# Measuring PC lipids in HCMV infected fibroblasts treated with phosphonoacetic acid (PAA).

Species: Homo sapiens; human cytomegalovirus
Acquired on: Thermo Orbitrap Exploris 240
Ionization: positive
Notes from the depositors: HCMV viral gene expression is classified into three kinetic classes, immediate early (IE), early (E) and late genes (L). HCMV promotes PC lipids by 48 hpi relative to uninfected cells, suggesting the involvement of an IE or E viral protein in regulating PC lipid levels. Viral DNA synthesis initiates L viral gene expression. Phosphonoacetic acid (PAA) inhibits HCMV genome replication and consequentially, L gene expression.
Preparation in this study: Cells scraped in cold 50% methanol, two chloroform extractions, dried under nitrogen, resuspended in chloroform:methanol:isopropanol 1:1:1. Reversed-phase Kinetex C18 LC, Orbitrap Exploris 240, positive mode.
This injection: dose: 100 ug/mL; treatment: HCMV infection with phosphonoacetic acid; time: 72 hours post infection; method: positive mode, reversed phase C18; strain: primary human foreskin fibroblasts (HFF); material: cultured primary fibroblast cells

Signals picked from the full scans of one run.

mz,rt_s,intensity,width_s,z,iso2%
436.3419,1650,5.2e5,15,-,-
783.5744,1650,3.8e5,11,-,-
532.3992,1650,3.8e5,14,-,-
481.3982,1650,3.5e5,17,-,-
546.4149,1650,3.4e5,17,-,-
506.4200,1650,2.2e5,34,-,-
490.3888,1651,5.6e5,19,-,-
430.3891,1651,5.3e5,12,-,-
422.3263,1651,4.8e5,10,-,-
200.2009,1651,4.3e5,27,-,-
532.4359,1651,3.9e5,5,-,-
312.3261,1652,4.2e5,15,-,-
472.4360,1653,5.3e5,13,-,-
544.4358,1654,3.1e5,11,-,-
764.5739,1655,1.9e5,16,-,-
282.2216,1655,1.2e5,15,-,-
256.0460,1656,2.2e5,24,-,-
210.2045,1656,1.6e5,5,-,-
360.3238,1657,2.7e5,5,-,-
492.8839,1657,2.6e5,13,-,-
277.1798,1657,1.1e5,15,-,-
297.2186,1658,9.0e4,13,-,-
491.3926,1658,7.7e4,13,-,-
556.2550,1660,2.6e5,11,-,-
1170.7450,1660,1.8e5,4,1,-
225.1961,1661,4.8e5,92,-,-
310.2312,1661,2.3e5,15,-,-
303.2254,1661,1.6e5,21,-,-
624.8463,1661,9.0e4,11,-,-
367.2630,1662,2.3e5,9,-,-
289.2098,1662,9.1e4,5,-,-
306.2767,1662,7.5e4,19,-,-
338.2843,1663,4.7e5,14,1,-
467.4935,1663,3.4e5,9,1,-
317.2409,1663,2.2e5,25,-,-
356.9093,1663,1.6e5,40,-,-
214.2165,1663,1.5e5,16,-,-
352.8974,1663,1.2e5,14,-,-
521.4391,1663,1.1e5,11,-,-
453.4778,1664,3.6e5,9,1,-
